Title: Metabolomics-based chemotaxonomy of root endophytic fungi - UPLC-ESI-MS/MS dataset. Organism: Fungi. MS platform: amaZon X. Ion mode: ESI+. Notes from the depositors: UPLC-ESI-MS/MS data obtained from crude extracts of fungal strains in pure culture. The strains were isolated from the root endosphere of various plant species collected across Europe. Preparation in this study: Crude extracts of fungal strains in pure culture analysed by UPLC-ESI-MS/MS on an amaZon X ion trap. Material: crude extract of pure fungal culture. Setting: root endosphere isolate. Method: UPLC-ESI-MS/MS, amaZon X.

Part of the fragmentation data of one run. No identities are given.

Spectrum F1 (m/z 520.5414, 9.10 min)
183.9851 / 999
184.9772 / 35
262.0667 / 24
356.0972 / 47
407.0960 / 51
409.0888 / 43
415.1548 / 39
431.0999 / 172
432.1153 / 29
434.9987 / 48
436.0293 / 265
437.0172 / 383
438.0246 / 154
438.8530 / 36
459.0382 / 41
459.2279 / 26
460.1468 / 27
500.1021 / 111
500.3087 / 43
501.2117 / 88
502.1793 / 761
503.1564 / 202

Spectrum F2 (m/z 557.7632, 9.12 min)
213.0677 / 149
215.0632 / 92
317.1041 / 91
371.0828 / 92
387.2223 / 102
395.1551 / 94
401.2880 / 186
409.1599 / 158
429.1963 / 99
445.1324 / 90
451.3260 / 112
452.2182 / 128
459.2115 / 129
473.2821 / 147
487.3139 / 103
503.3713 / 188
521.3019 / 698
522.3343 / 255
537.1823 / 89
538.2489 / 123
539.3137 / 999
540.3485 / 247

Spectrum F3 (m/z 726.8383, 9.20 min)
294.2050 / 32
296.2288 / 71
312.1979 / 49
356.2971 / 38
400.2024 / 80
401.2300 / 35
444.3167 / 578
445.2743 / 219
488.3485 / 999
489.3611 / 212
532.3749 / 893
533.3839 / 231
553.3340 / 28
576.4004 / 612
577.3956 / 230
578.5024 / 28
620.5580 / 27
664.3945 / 29
681.2020 / 26
706.2833 / 32
708.5283 / 70
709.6096 / 28

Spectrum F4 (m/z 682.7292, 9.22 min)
295.3011 / 17
296.1756 / 56
312.2732 / 49
356.2448 / 33
400.3023 / 44
444.2952 / 999
445.2803 / 234
446.2614 / 16
488.3333 / 826
489.3126 / 324
523.4570 / 18
532.3912 / 819
533.3546 / 234
533.5029 / 49
534.5692 / 17
576.4368 / 54
620.3893 / 20
662.2584 / 41
662.4567 / 33
664.3329 / 28
664.5837 / 44
665.4640 / 43

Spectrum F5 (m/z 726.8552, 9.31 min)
296.2066 / 100
428.9716 / 217
444.2791 / 430
445.3318 / 200
488.3165 / 999
489.2975 / 275
528.2343 / 354
532.4127 / 799
576.3187 / 200
576.6387 / 153
645.3552 / 97
688.2745 / 112
689.4351 / 137
690.2899 / 145
691.3320 / 160
706.4017 / 441
707.3093 / 491
707.5838 / 140
708.3450 / 438
708.5884 / 208
709.2794 / 308
709.5004 / 187

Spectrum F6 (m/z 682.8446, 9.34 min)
331.9952 / 315
332.9613 / 200
334.9953 / 325
386.9957 / 133
401.1285 / 135
444.2476 / 715
445.1552 / 167
488.3424 / 999
532.3076 / 415
532.4690 / 140
542.2344 / 186
568.1799 / 145
599.0959 / 145
600.3611 / 157
644.3358 / 154
645.3701 / 127
646.2643 / 242
647.3471 / 129
662.4163 / 999
663.3171 / 598
664.3841 / 665
665.3467 / 405

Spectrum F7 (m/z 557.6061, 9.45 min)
213.8966 / 200
227.1042 / 155
281.0035 / 189
304.0219 / 177
310.0930 / 132
334.8752 / 210
376.1014 / 202
395.9828 / 139
425.1050 / 134
428.1407 / 143
473.1440 / 188
496.2708 / 148
504.3073 / 158
510.8828 / 142
521.2897 / 207
522.2324 / 249
537.2478 / 430
538.2389 / 328
539.2622 / 999
540.2842 / 682
541.1028 / 133
546.7477 / 139

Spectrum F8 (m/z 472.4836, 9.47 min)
179.0090 / 107
214.9803 / 109
216.0454 / 203
263.0266 / 103
267.0549 / 125
277.0093 / 103
328.7747 / 109
329.1428 / 312
347.1319 / 133
380.9706 / 139
383.0833 / 101
424.1810 / 121
435.1159 / 215
436.1877 / 116
436.9779 / 184
439.0986 / 138
452.1497 / 243
453.1348 / 999
454.0261 / 349
454.2281 / 421
455.0775 / 323
455.3483 / 109

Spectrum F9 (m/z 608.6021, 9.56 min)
236.1264 / 19
478.2293 / 499
479.2515 / 194
496.2388 / 999
497.2232 / 237
589.3638 / 15
590.3505 / 11
591.2329 / 14
606.3555 / 20

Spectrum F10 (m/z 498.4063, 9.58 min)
183.9517 / 36
184.9320 / 13
236.0000 / 83
237.0331 / 15
321.1382 / 16
352.9990 / 22
355.9595 / 10
371.0620 / 85
372.1110 / 19
437.1483 / 12
439.1494 / 12
451.2035 / 17
462.9947 / 14
478.1819 / 280
478.3090 / 43
479.1939 / 125
480.2367 / 999
481.1985 / 359

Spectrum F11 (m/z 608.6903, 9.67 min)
232.8061 / 13
236.0729 / 18
314.9992 / 21
351.0404 / 12
387.0149 / 18
458.3318 / 17
478.2471 / 262
479.2107 / 118
483.9908 / 12
496.2365 / 999
497.2575 / 246
521.2300 / 12
545.0862 / 14
547.1599 / 16
570.1829 / 12
571.2492 / 18
588.1700 / 22
589.2919 / 24
589.6200 / 12
590.2553 / 41
591.3058 / 14
606.2681 / 51

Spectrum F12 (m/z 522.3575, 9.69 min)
183.9743 / 999
184.9569 / 48
258.0374 / 15
310.0219 / 11
417.0877 / 63
418.0634 / 25
433.1265 / 160
434.0732 / 37
435.1784 / 21
438.0925 / 68
438.9732 / 30
440.0407 / 12
443.2095 / 12
461.1082 / 42
462.0216 / 11
490.1838 / 14
502.2198 / 37
503.1170 / 11
504.2218 / 799
505.2394 / 200

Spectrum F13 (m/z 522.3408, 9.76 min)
167.9280 / 44
183.9932 / 999
212.9907 / 63
314.9388 / 76
320.9623 / 65
420.9224 / 43
433.1024 / 81
434.1154 / 75
438.0081 / 116
439.0474 / 145
440.0289 / 66
475.1212 / 87
475.9979 / 53
477.2972 / 66
478.2438 / 54
480.0798 / 51
493.4419 / 47
502.1369 / 176
503.1929 / 135
504.2327 / 851
505.1637 / 257
505.3723 / 117

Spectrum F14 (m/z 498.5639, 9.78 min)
185.0102 / 26
236.0054 / 76
244.0140 / 42
276.9966 / 25
300.1281 / 25
371.0087 / 43
383.0287 / 55
383.9612 / 42
406.1125 / 22
423.1012 / 29
436.9849 / 31
455.0357 / 24
461.1018 / 38
465.0089 / 37
468.1469 / 25
477.9234 / 24
478.1957 / 120
479.2062 / 97
480.1863 / 999
481.1329 / 346
481.3511 / 125
482.2893 / 53

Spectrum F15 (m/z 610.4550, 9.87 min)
236.0671 / 17
478.2515 / 13
480.2570 / 455
481.2729 / 161
496.2786 / 70
497.3168 / 12
498.2903 / 999
499.2607 / 166
592.3130 / 16
593.2847 / 11

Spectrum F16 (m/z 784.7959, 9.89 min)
428.1754 / 136
436.1157 / 132
495.0838 / 146
535.2955 / 141
558.3004 / 150
670.3344 / 136
701.4571 / 132
723.3358 / 137
730.4837 / 182
746.5736 / 435
747.5726 / 436
748.2932 / 201
764.0980 / 135
764.4706 / 999
765.0559 / 154
765.4206 / 699
766.3688 / 770
767.3452 / 495
767.5789 / 146
781.4530 / 226
781.6990 / 212
782.5769 / 512

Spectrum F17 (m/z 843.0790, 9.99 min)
322.2216 / 27
323.2163 / 33
324.2573 / 49
340.3060 / 27
428.3586 / 27
472.3382 / 455
473.3782 / 95
516.3945 / 574
517.4365 / 190
560.4536 / 981
561.3859 / 294
561.6758 / 30
562.3984 / 47
604.4717 / 999
605.5058 / 291
606.5509 / 32
648.5443 / 483
649.5449 / 200
692.5610 / 421
693.5419 / 155
736.6214 / 31
824.5110 / 36

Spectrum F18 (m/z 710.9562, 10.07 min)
324.0573 / 20
324.2567 / 23
325.2125 / 27
340.3223 / 23
384.3342 / 35
385.4058 / 25
428.2362 / 59
429.2578 / 46
458.1106 / 26
472.3342 / 999
473.3419 / 202
474.3727 / 52
516.3868 / 621
517.3555 / 186
560.4253 / 753
561.4381 / 258
562.4609 / 34
648.5026 / 40
663.2890 / 25
690.4603 / 23
692.5840 / 68
693.5659 / 27

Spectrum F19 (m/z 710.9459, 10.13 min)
296.2295 / 122
340.3528 / 67
377.1498 / 48
384.2245 / 72
428.3472 / 72
429.3326 / 41
472.3549 / 999
473.3333 / 277
516.3907 / 753
517.3510 / 207
518.4495 / 46
560.4032 / 772
561.4020 / 235
563.2731 / 61
604.4880 / 87
648.5844 / 44
649.4525 / 38
690.3892 / 57
691.3676 / 117
692.4532 / 157
692.6805 / 45
693.5052 / 65

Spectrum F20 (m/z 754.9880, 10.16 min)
428.2351 / 137
472.3634 / 649
473.3152 / 275
516.3363 / 999
516.5432 / 124
517.3347 / 451
560.4379 / 955
561.3666 / 323
604.4026 / 535
604.6154 / 305
605.4417 / 205
671.2744 / 151
672.3282 / 122
694.4343 / 135
707.3923 / 122
717.3270 / 157
734.4978 / 320
735.3075 / 126
735.5357 / 199
736.5207 / 419
737.4242 / 124
752.5188 / 238

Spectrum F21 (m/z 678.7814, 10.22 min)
247.1020 / 25
254.9821 / 52
261.0504 / 20
279.0032 / 22
291.1285 / 126
292.0678 / 28
299.0585 / 25
308.9637 / 24
323.0244 / 20
327.3030 / 20
334.6560 / 32
335.0185 / 97
348.9774 / 24
380.0669 / 27
535.1635 / 38
573.2925 / 35
574.2053 / 20
617.3350 / 73
641.6820 / 18
660.5092 / 34
661.3474 / 999
662.3624 / 196

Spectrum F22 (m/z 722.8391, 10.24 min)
234.9831 / 31
237.9909 / 28
247.0829 / 39
278.9521 / 30
282.9604 / 49
291.0153 / 115
292.1344 / 25
335.0848 / 134
396.9965 / 27
411.1082 / 28
501.2552 / 36
579.1936 / 41
617.2906 / 75
620.3652 / 26
661.3240 / 46
702.4752 / 59
703.4304 / 40
704.5888 / 51
704.8960 / 46
705.4008 / 999
706.0595 / 41
706.3569 / 175

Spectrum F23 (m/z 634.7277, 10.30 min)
220.9814 / 23
234.9938 / 18
254.9767 / 20
279.0227 / 20
291.0815 / 88
292.1639 / 32
298.9996 / 24
317.0852 / 20
335.0665 / 102
425.0564 / 18
441.0916 / 24
491.1043 / 59
520.1584 / 23
529.2013 / 33
573.2858 / 75
574.4081 / 23
614.4949 / 34
615.3549 / 68
616.3774 / 32
616.9301 / 59
617.3185 / 999
618.2953 / 194

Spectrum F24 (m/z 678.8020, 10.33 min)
220.9853 / 44
247.1830 / 42
255.0236 / 29
265.1526 / 30
279.0687 / 30
291.0822 / 174
317.0418 / 28
335.0656 / 120
380.1071 / 30
422.0418 / 43
535.2620 / 108
573.2723 / 35
617.4037 / 42
618.2957 / 45
640.3046 / 51
641.3481 / 32
643.3910 / 33
658.3815 / 76
659.3694 / 72
660.4168 / 127
661.3480 / 999
662.3262 / 160

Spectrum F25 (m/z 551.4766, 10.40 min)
198.9846 / 350
214.8695 / 113
242.9800 / 88
259.0718 / 79
271.0057 / 161
286.9459 / 311
330.8892 / 140
406.1637 / 61
424.0218 / 55
425.0075 / 999
426.0096 / 415
451.0011 / 58
465.0445 / 682
466.0614 / 94
467.1525 / 78
469.0104 / 111
531.0460 / 126
531.2999 / 71
532.3216 / 311
533.2676 / 143
534.0076 / 65
534.3317 / 100

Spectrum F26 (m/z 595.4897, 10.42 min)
242.9619 / 114
256.9346 / 63
287.0156 / 64
302.9881 / 165
330.9731 / 280
363.0359 / 52
372.9521 / 999
373.9892 / 210
374.9797 / 181
407.1055 / 77
465.0457 / 57
469.0941 / 494
470.0243 / 134
481.0579 / 91
509.0871 / 315
510.1962 / 82
511.1729 / 66
563.1285 / 53
575.2739 / 219
576.3230 / 136
577.2740 / 195
578.3262 / 124

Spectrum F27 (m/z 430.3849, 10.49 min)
231.0404 / 22
260.9579 / 18
263.1171 / 18
286.9845 / 31
290.1155 / 15
297.0540 / 15
304.9753 / 14
311.1408 / 999
312.1649 / 183
325.1668 / 230
326.1454 / 27
345.0278 / 18
346.1307 / 28
347.0970 / 29
384.8657 / 17
392.0891 / 24
393.0996 / 31
410.2222 / 30
411.1211 / 130
411.9853 / 35
412.1944 / 43
414.0862 / 14

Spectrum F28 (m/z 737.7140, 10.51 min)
305.1119 / 107
331.0972 / 105
349.0549 / 134
402.0218 / 78
455.2411 / 84
499.1785 / 75
517.2534 / 125
551.1362 / 78
569.1912 / 128
654.2413 / 89
656.2831 / 76
657.3298 / 78
675.3170 / 127
684.4835 / 88
699.4319 / 97
700.3090 / 117
701.3316 / 82
716.3926 / 113
717.4820 / 570
718.3546 / 227
719.3878 / 999
720.3871 / 326

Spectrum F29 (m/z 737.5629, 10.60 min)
305.0533 / 88
371.0974 / 65
481.0374 / 88
515.2012 / 70
517.1907 / 835
518.1844 / 109
575.0547 / 75
579.2783 / 91
595.2080 / 85
654.3834 / 92
660.2044 / 76
690.4376 / 79
691.2321 / 110
700.5040 / 65
701.4727 / 189
717.4869 / 317
718.4673 / 204
719.4236 / 999
720.4738 / 276
721.4462 / 72
735.5178 / 90
737.5643 / 166

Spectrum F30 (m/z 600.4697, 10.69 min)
205.9904 / 136
257.0432 / 211
377.2015 / 144
414.8606 / 194
415.2205 / 222
420.0240 / 227
427.2369 / 154
451.1961 / 190
471.2931 / 164
486.0672 / 148
487.3451 / 187
517.1111 / 497
518.1163 / 293
554.2769 / 178
580.2384 / 633
581.0992 / 146
581.3527 / 191
582.3466 / 348
583.0779 / 761
583.3573 / 999
584.1300 / 142
584.2980 / 193

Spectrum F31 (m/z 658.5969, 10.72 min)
284.0051 / 61
308.9691 / 78
315.0828 / 112
352.9171 / 113
370.9806 / 98
437.1563 / 59
459.1455 / 551
529.1718 / 70
531.2170 / 61
546.1337 / 96
611.3449 / 94
612.2873 / 88
613.3500 / 73
621.3677 / 146
622.3636 / 106
625.4144 / 60
638.3354 / 180
638.5217 / 61
639.3010 / 409
640.4003 / 321
641.3707 / 999
642.3917 / 210

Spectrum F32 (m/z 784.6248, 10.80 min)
500.2076 / 247
500.4880 / 358
507.1262 / 169
544.4679 / 798
545.4271 / 311
588.4524 / 803
589.4945 / 383
632.5873 / 508
633.4659 / 221
693.3973 / 205
723.3764 / 326
737.3615 / 191
740.3840 / 162
747.4206 / 271
748.4448 / 172
763.4166 / 703
764.0129 / 175
764.5145 / 999
765.4449 / 773
766.4948 / 559
767.4514 / 353
781.5712 / 298

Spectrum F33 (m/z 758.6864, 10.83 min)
315.0677 / 200
317.0600 / 198
323.9587 / 198
390.0536 / 202
479.1874 / 290
632.2340 / 240
662.2151 / 260
696.2741 / 264
715.3679 / 255
720.0643 / 198
720.5015 / 372
721.3752 / 364
724.4271 / 260
737.6222 / 246
738.4650 / 859
739.1559 / 279
739.4774 / 999
740.4155 / 938
741.3841 / 336
753.4753 / 277
755.4641 / 266
756.5273 / 415

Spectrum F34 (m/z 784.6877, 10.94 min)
375.0209 / 168
401.0734 / 171
440.1108 / 167
471.1367 / 206
621.4396 / 156
680.4795 / 188
703.2272 / 250
722.4251 / 210
729.5040 / 178
736.4302 / 169
737.6541 / 185
746.4665 / 190
747.3712 / 218
748.3015 / 212
749.4246 / 364
752.4066 / 192
764.5286 / 966
765.4250 / 999
765.6986 / 156
766.4223 / 875
767.3070 / 260
781.5128 / 282

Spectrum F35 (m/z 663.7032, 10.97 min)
364.1004 / 123
396.1212 / 75
426.0717 / 112
481.1010 / 700
482.1407 / 122
521.3075 / 115
523.3949 / 999
525.2990 / 126
551.2715 / 210
552.1889 / 139
559.2670 / 79
581.1519 / 178
607.4064 / 180
625.3591 / 99
626.4587 / 89
628.2533 / 129
643.2708 / 241
643.4962 / 107
644.4247 / 199
645.2440 / 219
645.4971 / 78
646.3840 / 170

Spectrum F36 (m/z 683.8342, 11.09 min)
282.1219 / 140
371.0593 / 129
386.9660 / 107
451.0104 / 120
510.1781 / 138
525.3028 / 195
526.3628 / 138
541.3672 / 197
543.4026 / 133
544.4047 / 179
553.1830 / 106
561.6790 / 111
581.3272 / 343
582.3529 / 238
609.3567 / 323
621.3655 / 129
645.3401 / 121
663.4819 / 532
664.3005 / 578
665.3659 / 815
666.6886 / 999
667.3652 / 119

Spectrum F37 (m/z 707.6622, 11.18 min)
337.0658 / 154
411.0496 / 681
412.9908 / 249
423.0230 / 161
457.1162 / 174
485.1967 / 263
593.1074 / 149
616.2255 / 262
623.2195 / 158
645.3752 / 231
653.2814 / 255
661.3912 / 164
663.3578 / 205
669.3662 / 303
670.3263 / 159
671.3806 / 395
672.3677 / 335
687.4137 / 999
688.4700 / 725
689.3433 / 734
689.5180 / 186
690.4355 / 421

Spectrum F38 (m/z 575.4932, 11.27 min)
264.8688 / 68
274.8660 / 65
277.0687 / 135
291.0529 / 64
352.9688 / 112
367.1209 / 61
393.0875 / 65
411.0844 / 121
412.0858 / 95
430.1595 / 60
447.1507 / 63
452.1960 / 71
455.1553 / 999
456.1324 / 371
471.2369 / 122
493.0825 / 110
495.1735 / 253
532.3063 / 59
555.2408 / 158
556.2400 / 350
557.3391 / 176
558.2167 / 69

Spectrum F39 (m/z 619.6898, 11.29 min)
238.9539 / 16
317.0130 / 16
377.2008 / 31
378.1807 / 19
407.1015 / 18
455.2745 / 37
499.2585 / 999
500.2765 / 260
500.9477 / 21
501.2717 / 52
509.0732 / 21
515.1826 / 23
531.3314 / 18
539.1727 / 138
539.3473 / 13
540.2904 / 19
557.3021 / 31
582.2001 / 33
599.4341 / 51
600.2604 / 26
600.5206 / 18
601.2891 / 81

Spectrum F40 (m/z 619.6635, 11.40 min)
401.0760 / 70
477.2436 / 43
499.2381 / 503
500.2823 / 106
501.0981 / 40
515.2521 / 39
539.2385 / 100
543.1406 / 241
544.1235 / 179
545.1449 / 97
561.0289 / 155
561.1948 / 53
561.6301 / 42
562.1771 / 48
585.9907 / 37
599.2986 / 999
599.9092 / 42
600.2532 / 667
601.2528 / 174
602.2714 / 60
603.2450 / 65
617.3992 / 43

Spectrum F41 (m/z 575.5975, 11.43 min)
262.9493 / 386
305.1155 / 322
333.0042 / 337
366.3685 / 346
394.0522 / 254
413.0771 / 339
428.5218 / 310
432.2001 / 311
455.1372 / 379
463.0418 / 334
465.1369 / 264
487.2203 / 282
491.0794 / 386
511.0123 / 271
528.9738 / 523
537.2033 / 432
542.3333 / 305
555.1429 / 577
556.3020 / 553
557.2712 / 741
558.3550 / 999
559.3063 / 266

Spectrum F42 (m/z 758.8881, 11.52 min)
396.2089 / 231
400.1981 / 209
403.0612 / 589
481.1487 / 196
588.3556 / 375
603.3774 / 213
630.3043 / 223
644.4166 / 196
645.2803 / 196
674.2885 / 206
675.3318 / 275
676.1558 / 271
686.4100 / 197
710.3890 / 232
723.3795 / 203
726.0552 / 212
727.3653 / 206
738.4303 / 795
739.4891 / 702
740.5464 / 999
741.4563 / 519
749.6783 / 232

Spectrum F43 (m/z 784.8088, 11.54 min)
358.0489 / 248
377.2117 / 392
503.1810 / 309
526.2493 / 300
677.3770 / 359
699.2656 / 434
701.2491 / 250
722.4838 / 362
738.4443 / 261
746.5480 / 292
749.5072 / 275
751.3649 / 284
763.2421 / 475
763.4787 / 508
764.4845 / 788
765.4976 / 999
766.3734 / 601
767.1995 / 340
767.6239 / 427
779.5784 / 843
780.5165 / 305
781.4988 / 551

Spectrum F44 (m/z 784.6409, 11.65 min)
407.1402 / 326
426.0815 / 274
452.0505 / 304
563.1818 / 276
571.2764 / 999
571.7672 / 354
572.2531 / 889
618.2828 / 833
618.8260 / 912
619.3346 / 600
671.3839 / 303
701.1999 / 300
710.4034 / 266
722.5051 / 291
763.4470 / 278
764.4828 / 338
765.3680 / 282
766.5470 / 459
767.4234 / 695
779.5281 / 697
780.6334 / 340
781.6382 / 722

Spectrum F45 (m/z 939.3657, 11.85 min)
461.1252 / 60
462.1225 / 49
463.0719 / 61
465.1531 / 83
479.1352 / 868
480.1358 / 999
481.1115 / 444
495.1194 / 61
495.2715 / 28
496.1296 / 117
497.1113 / 43
523.2529 / 28
607.3463 / 27
663.2210 / 28
710.3351 / 29
866.4236 / 30
901.5120 / 56
902.4944 / 51
918.5822 / 29
919.6280 / 103
920.5475 / 63
921.7195 / 28

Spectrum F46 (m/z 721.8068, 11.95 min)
225.0114 / 11
267.0235 / 12
313.1716 / 999
314.1434 / 134
363.0781 / 12
389.0142 / 48
391.1257 / 129
392.1414 / 36
409.1457 / 21
475.0218 / 11
483.1828 / 75
484.2094 / 36
531.4791 / 12
579.4032 / 10
627.3419 / 13
684.3217 / 15
701.4991 / 19
703.6077 / 64
704.5243 / 45

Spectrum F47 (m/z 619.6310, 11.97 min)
335.0231 / 65
337.0303 / 68
356.8859 / 151
360.9620 / 85
377.2663 / 118
409.0773 / 95
427.1252 / 69
447.1601 / 69
455.9664 / 83
473.1605 / 86
477.2079 / 76
479.1675 / 90
485.1149 / 140
505.1719 / 93
557.1782 / 65
574.3209 / 77
599.3074 / 180
600.3026 / 158
601.2390 / 999
602.2177 / 171
603.2885 / 175
617.4044 / 452

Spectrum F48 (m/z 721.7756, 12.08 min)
313.1212 / 284
391.1553 / 207
407.1038 / 214
483.1783 / 173
499.3656 / 172
545.1232 / 450
546.1757 / 202
563.1533 / 471
601.2396 / 297
627.3115 / 396
646.4624 / 204
659.3721 / 176
674.3015 / 193
675.3517 / 999
676.3930 / 415
683.4504 / 186
685.4077 / 334
701.4235 / 719
702.4666 / 367
703.5299 / 392
704.2077 / 182
704.6402 / 179

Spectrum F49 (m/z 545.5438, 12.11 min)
232.8655 / 202
249.0217 / 370
279.0213 / 214
291.0531 / 231
301.0418 / 299
317.0851 / 205
367.1022 / 202
386.8869 / 247
404.1708 / 258
408.9343 / 392
415.9495 / 263
431.1092 / 385
463.2283 / 195
464.1215 / 710
466.0225 / 201
472.0944 / 261
516.2714 / 217
524.8912 / 303
527.3121 / 999
527.5702 / 197
528.2525 / 386
536.1703 / 895

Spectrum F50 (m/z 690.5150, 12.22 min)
231.9972 / 104
335.0105 / 54
336.0319 / 257
337.0038 / 81
350.0312 / 652
351.0482 / 189
368.0822 / 42
391.0767 / 56
392.1614 / 44
463.1161 / 249
477.1491 / 91
549.4456 / 999
550.3422 / 167
550.6890 / 40
563.2335 / 546
564.2536 / 122
577.2195 / 220
578.1996 / 57
644.3221 / 36
669.4402 / 42
670.4283 / 62
671.4216 / 41

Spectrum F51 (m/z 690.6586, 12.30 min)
218.0368 / 59
232.0449 / 194
233.0885 / 27
250.1192 / 35
336.0348 / 490
337.0878 / 97
350.0607 / 999
351.0272 / 143
354.0447 / 66
368.0239 / 106
463.1136 / 240
464.1209 / 40
477.1487 / 105
478.1205 / 27
481.1074 / 28
549.4610 / 311
550.4581 / 172
563.2343 / 846
564.2136 / 153
565.3051 / 30
577.2806 / 443
578.2815 / 99

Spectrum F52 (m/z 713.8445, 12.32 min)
196.0345 / 26
210.0531 / 191
211.0685 / 25
214.0350 / 23
228.0536 / 59
371.0404 / 15
423.0952 / 12
441.1535 / 27
442.1623 / 13
455.1293 / 30
459.1064 / 20
541.2460 / 52
542.2406 / 15
555.2350 / 18
640.3087 / 14
667.3455 / 16
668.3905 / 999
669.3351 / 266
692.5043 / 14
693.4394 / 15
695.4767 / 21
696.4087 / 24

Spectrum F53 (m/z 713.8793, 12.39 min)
210.0199 / 125
228.1063 / 51
283.1959 / 70
415.0966 / 28
455.1425 / 31
459.0295 / 54
479.1300 / 35
481.1644 / 49
571.3663 / 34
640.2164 / 27
667.4506 / 29
668.3806 / 999
669.3972 / 318
677.4936 / 31
679.4193 / 35
681.4143 / 30
693.4005 / 59
693.5817 / 30
694.3541 / 45
695.4658 / 87
696.4511 / 62
697.3064 / 32

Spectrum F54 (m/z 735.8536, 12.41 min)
376.0291 / 167
379.0824 / 210
383.0838 / 211
386.8863 / 178
394.0901 / 203
401.0181 / 156
575.2646 / 178
603.2877 / 160
618.3835 / 152
647.3990 / 203
682.6410 / 211
691.5295 / 183
699.4794 / 438
701.4515 / 176
714.5583 / 219
715.4094 / 922
716.5384 / 304
717.5020 / 999
718.3862 / 165
724.9919 / 160
729.4582 / 275
732.4897 / 196

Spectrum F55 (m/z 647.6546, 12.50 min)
280.9790 / 313
314.9102 / 204
317.0289 / 237
335.1416 / 510
357.0727 / 189
365.9902 / 161
394.0148 / 212
408.9804 / 175
424.0624 / 176
520.1471 / 174
531.2184 / 192
563.2048 / 248
583.3962 / 173
599.4073 / 192
603.2936 / 182
627.2663 / 999
627.5765 / 266
628.3759 / 881
629.3635 / 545
630.6103 / 213
637.8665 / 188
645.2485 / 223

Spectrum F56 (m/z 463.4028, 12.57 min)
150.9830 / 86
152.9750 / 51
181.1106 / 145
181.9999 / 63
182.1092 / 24
283.1470 / 54
317.1156 / 82
336.9643 / 54
355.0605 / 999
356.0975 / 179
357.0395 / 45
361.8658 / 60
382.9904 / 27
401.0528 / 27
416.0219 / 48
418.9633 / 78
419.2055 / 31
429.2198 / 138
443.9212 / 32
445.1782 / 55
445.8668 / 30
446.2014 / 34

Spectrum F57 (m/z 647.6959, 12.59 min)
281.0107 / 320
335.0953 / 999
353.1003 / 159
384.0941 / 159
386.9913 / 199
391.0693 / 160
459.1046 / 200
533.4240 / 159
534.1663 / 338
535.2526 / 182
536.0922 / 156
563.9847 / 157
564.2258 / 158
565.0667 / 306
565.3021 / 250
605.8276 / 153
609.3783 / 175
613.3180 / 226
627.4007 / 721
628.3942 / 367
629.4287 / 558
630.3937 / 381

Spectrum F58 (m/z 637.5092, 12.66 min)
255.0501 / 66
301.0134 / 114
307.1469 / 60
319.0986 / 85
321.0970 / 157
335.1544 / 68
337.0817 / 999
338.0988 / 165
339.0897 / 247
340.1311 / 109
357.1330 / 147
359.1072 / 127
417.0498 / 93
463.1912 / 73
491.1247 / 87
523.2405 / 68
524.3291 / 64
592.3687 / 64
617.3912 / 415
618.3853 / 213
619.1970 / 65
620.4607 / 68

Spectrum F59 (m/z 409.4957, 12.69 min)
145.0831 / 228
155.0930 / 274
172.9669 / 206
201.0197 / 274
209.0320 / 341
210.9892 / 213
222.9742 / 388
224.9186 / 199
247.0285 / 332
249.0013 / 356
254.9981 / 509
265.0609 / 427
267.0280 / 901
283.0020 / 999
284.9977 / 336
320.9489 / 217
347.7132 / 226
349.1966 / 253
363.0959 / 330
365.0598 / 577
367.2740 / 310
391.1354 / 329

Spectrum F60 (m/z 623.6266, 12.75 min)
431.0762 / 38
432.0682 / 21
493.1387 / 451
494.1299 / 181
511.1259 / 999
512.1267 / 231
603.2911 / 12

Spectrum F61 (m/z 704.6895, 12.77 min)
210.0854 / 24
232.0500 / 164
233.0092 / 27
250.0092 / 47
350.0513 / 999
351.0159 / 182
352.0128 / 23
368.0472 / 120
369.0076 / 24
477.1735 / 254
478.1198 / 60
577.2660 / 783
578.2511 / 222
579.2682 / 39
590.3725 / 22
683.5834 / 57
684.4623 / 105
685.4722 / 42
686.5967 / 18
700.4897 / 63
700.9630 / 63
701.4932 / 36

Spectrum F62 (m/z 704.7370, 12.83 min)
210.0346 / 22
232.0198 / 202
233.0660 / 38
234.0141 / 12
250.0305 / 44
350.0356 / 999
351.0232 / 154
352.0692 / 29
368.0525 / 104
369.0457 / 12
477.1458 / 231
478.1196 / 54
495.2484 / 29
577.2703 / 893
578.2280 / 183
579.2863 / 37
684.4810 / 14
685.3056 / 11

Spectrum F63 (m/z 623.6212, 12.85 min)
196.9843 / 12
262.8970 / 15
367.0848 / 11
375.0794 / 13
393.0952 / 12
403.0842 / 21
431.1414 / 10
432.1003 / 14
481.2241 / 15
493.1133 / 222
494.0922 / 75
511.1176 / 999
512.0751 / 274
603.3331 / 11
605.2039 / 22
